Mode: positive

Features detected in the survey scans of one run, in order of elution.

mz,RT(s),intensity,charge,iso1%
319.113,685,2.3e5,-,-
744.082,685,1.8e5,1,29
116.034,685,1.3e5,-,-
74.023,685,9.6e4,-,-
216.003,685,7.2e4,-,-
354.090,685,5.8e4,-,-
355.087,685,4.2e4,-,-
434.106,686,2.4e5,-,-
993.906,686,1.9e5,-,-
203.150,686,1.2e5,-,-
484.276,686,1.1e5,-,-
362.119,686,6.4e4,-,-
156.027,686,6.0e4,-,-
215.006,686,5.5e4,-,-
993.106,686,5.5e4,-,-
172.061,686,5.0e4,-,-
449.077,688,6.2e4,-,-
375.114,689,2.0e5,-,-
993.506,689,1.9e5,-,-
994.107,689,1.2e5,-,-
832.090,689,8.1e4,-,-
377.108,689,4.4e4,-,-
828.088,691,3.8e5,-,-
828.256,691,3.6e5,-,-
709.647,691,2.4e5,-,-
993.706,691,2.1e5,-,-
621.317,691,1.9e5,-,-
287.087,691,1.9e5,-,-
710.648,691,1.8e5,-,-
365.069,691,1.4e5,-,-
158.045,691,9.2e4,-,-
290.145,691,6.7e4,-,-
305.116,691,5.0e4,-,-
262.139,691,4.7e4,-,-
631.170,692,4.0e5,1,23
350.155,692,2.5e5,1,16
205.082,692,1.4e5,-,-
249.071,692,1.4e5,-,-
360.113,692,1.3e5,-,-
452.151,692,8.5e4,-,-
